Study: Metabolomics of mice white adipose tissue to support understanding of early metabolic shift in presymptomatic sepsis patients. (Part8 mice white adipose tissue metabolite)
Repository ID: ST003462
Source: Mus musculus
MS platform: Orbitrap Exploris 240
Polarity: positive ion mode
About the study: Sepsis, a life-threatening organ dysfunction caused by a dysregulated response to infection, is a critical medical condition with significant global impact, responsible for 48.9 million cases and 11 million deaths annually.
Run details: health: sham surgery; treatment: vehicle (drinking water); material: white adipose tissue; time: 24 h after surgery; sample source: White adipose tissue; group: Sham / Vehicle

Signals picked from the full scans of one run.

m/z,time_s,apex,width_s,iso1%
350.327,748,1.8e5,9,-
333.300,749,2.9e5,11,-
348.275,749,2.4e5,7,-
510.400,752,1.6e5,8,-
297.083,752,8.7e4,6,-
466.374,755,1.1e5,9,-
760.580,755,9.0e4,10,-
513.322,755,1.1e5,39,-
716.552,757,1.4e5,12,-
673.529,759,8.7e4,12,-
672.526,762,2.0e5,13,-
628.499,763,2.9e5,13,37
223.169,765,8.8e4,123,-
584.473,767,3.4e5,13,33
285.221,769,1.2e5,8,-
540.447,769,4.2e5,12,28
507.793,769,9.5e4,49,-
477.302,770,9.1e4,22,-
565.855,771,9.5e4,11,-
445.120,772,1.2e5,7,-
494.173,772,8.9e4,5,-
87.083,773,3.1e5,14,-
87.084,773,2.2e5,3,-
496.421,774,3.9e5,14,31
109.065,775,9.3e4,128,-
304.261,776,2.6e5,6,-
452.395,776,3.0e5,14,31
408.368,776,1.4e5,13,-
158.096,776,1.1e5,291,-
672.526,777,1.1e5,7,-
495.224,777,8.8e4,57,-
244.191,777,8.8e4,9,-
241.216,778,9.8e4,18,-
187.133,780,9.4e4,57,-
535.335,780,9.4e4,84,-
557.348,780,9.2e4,77,-
362.327,780,9.3e5,7,25
431.209,780,1.1e5,6,-
631.392,780,9.7e4,22,-
88.022,780,8.7e4,26,-
239.237,781,7.5e5,6,15
374.307,781,5.4e5,7,22
379.263,781,2.6e5,7,-
388.323,781,2.5e5,7,-
357.280,781,2.3e5,6,-
628.500,781,2.1e5,7,-
257.248,781,1.9e5,7,-
393.278,781,1.5e5,7,-
691.530,781,1.3e5,3,-
686.575,781,1.1e5,3,-
373.311,782,1.7e5,6,-
255.158,782,9.6e4,140,-
136.990,782,9.3e4,120,-
397.272,782,8.8e4,12,-
271.263,782,8.8e4,4,-
297.279,782,8.7e4,59,-
115.039,783,1.4e5,41,-
85.101,784,8.9e4,14,-
270.279,786,1.3e5,11,-
716.553,786,1.0e5,9,-
491.309,787,9.3e4,122,-
496.421,790,2.7e5,7,29
672.526,790,1.6e5,9,40
609.380,790,9.4e4,44,-
115.039,794,1.3e5,34,-
628.499,795,2.0e5,10,-
584.473,798,2.5e5,10,43
540.447,799,3.2e5,9,-
541.450,801,8.8e4,9,-
496.421,805,2.7e5,11,-
612.468,805,1.1e5,11,-
452.395,806,2.2e5,11,28
565.855,809,1.1e5,47,-
568.442,810,1.2e5,7,-
258.214,810,9.5e4,112,-
427.392,813,1.9e5,7,-
694.496,813,9.5e4,13,-
303.289,815,1.4e5,13,-
477.301,815,9.7e4,36,-
524.416,816,1.0e5,11,-
564.359,819,9.3e4,47,-
480.390,822,8.9e4,13,-
672.526,825,1.2e5,9,-
379.282,826,1.1e5,12,-
628.499,827,1.9e5,8,35
340.394,827,1.5e5,16,-
366.373,828,2.5e5,30,-
543.842,830,9.3e4,55,-
584.473,831,2.3e5,7,36
540.447,834,2.7e5,7,36
308.295,836,1.1e5,7,-
323.916,836,9.1e4,90,-
650.307,838,1.1e5,47,-
496.421,840,3.0e5,8,28
632.277,841,2.8e5,42,-
655.262,842,1.6e5,49,-
452.395,842,3.1e5,7,27
303.289,844,2.9e5,7,-
408.368,846,2.4e5,7,-
518.369,846,1.4e5,7,-
391.342,846,1.1e5,5,-
654.259,846,5.8e5,45,-
649.303,847,3.1e5,51,-
347.316,847,1.3e5,7,-
364.342,848,1.5e5,7,-
670.233,849,2.6e5,43,-
297.279,850,1.9e5,9,-
548.452,852,1.9e5,32,-
434.852,855,9.3e4,20,-
700.261,857,8.9e4,6,-
415.211,859,8.7e4,94,-
98.079,861,9.1e4,84,-
229.143,865,1.2e5,9,-
407.186,866,8.9e4,7,-
553.116,866,8.7e4,11,-
595.372,867,8.8e4,6,-
371.226,868,8.8e4,14,-
356.279,869,1.6e5,7,-
313.330,876,5.7e5,16,-
334.308,878,1.3e5,14,-
367.281,886,1.0e5,7,-
412.378,892,2.6e5,8,34
628.195,895,3.7e5,7,-
469.295,895,1.0e5,19,-
